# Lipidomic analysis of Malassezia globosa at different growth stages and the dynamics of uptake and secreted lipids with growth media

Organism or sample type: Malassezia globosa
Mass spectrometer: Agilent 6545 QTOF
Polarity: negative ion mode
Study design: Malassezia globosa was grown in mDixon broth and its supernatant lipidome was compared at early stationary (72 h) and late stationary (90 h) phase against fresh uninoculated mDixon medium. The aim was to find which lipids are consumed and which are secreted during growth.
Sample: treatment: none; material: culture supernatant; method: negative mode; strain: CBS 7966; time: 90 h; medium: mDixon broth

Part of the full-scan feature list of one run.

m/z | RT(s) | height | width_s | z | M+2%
193.011 | 1027 | 1.2e3 | 9 | - | -
116.025 | 1027 | 1.1e3 | 10 | - | -
284.269 | 1027 | 9.6e2 | 4 | - | -
429.285 | 1028 | 1.1e3 | 7 | - | -
560.331 | 1029 | 9.9e2 | 7 | - | -
245.029 | 1029 | 9.4e2 | 15 | - | -
490.318 | 1029 | 1.2e3 | 18 | - | -
246.025 | 1030 | 1.1e3 | 5 | - | -
182.989 | 1030 | 1.0e3 | 13 | - | -
192.014 | 1031 | 1.3e3 | 2 | - | -
501.325 | 1031 | 1.0e3 | 3 | - | -
218.928 | 1032 | 1.6e3 | 10 | - | -
248.025 | 1032 | 1.5e3 | 11 | - | -
145.897 | 1033 | 1.0e3 | 4 | - | -
461.327 | 1034 | 1.4e3 | 4 | - | -
474.312 | 1034 | 9.9e2 | 2 | - | -
557.336 | 1034 | 9.8e2 | 4 | - | -
113.003 | 1036 | 2.3e3 | 3 | - | -
223.030 | 1036 | 1.1e3 | 4 | - | -
105.017 | 1037 | 1.3e3 | 8 | - | -
132.021 | 1037 | 9.3e2 | 3 | - | -
176.020 | 1038 | 1.1e3 | 12 | - | -
219.049 | 1038 | 1.9e3 | 2 | - | -
503.322 | 1038 | 1.2e3 | 23 | - | -
461.331 | 1038 | 1.0e3 | 7 | - | -
129.005 | 1039 | 1.0e3 | 2 | - | -
131.026 | 1039 | 9.6e2 | 2 | - | -
502.325 | 1039 | 9.1e2 | 16 | - | -
162.006 | 1040 | 9.1e2 | 5 | - | -
501.320 | 1041 | 9.9e2 | 8 | - | -
218.031 | 1041 | 1.6e3 | 3 | - | -
173.010 | 1041 | 9.3e2 | 10 | - | -
161.005 | 1041 | 1.3e3 | 11 | - | -
257.937 | 1041 | 1.1e3 | 34 | - | -
218.053 | 1041 | 1.1e3 | 14 | - | -
168.836 | 1042 | 1.1e3 | 7 | - | -
177.017 | 1043 | 1.4e3 | 5 | - | -
255.234 | 1044 | 1.1e3 | 8 | - | -
202.999 | 1045 | 9.4e2 | 10 | - | -
461.331 | 1045 | 1.2e3 | 8 | - | -
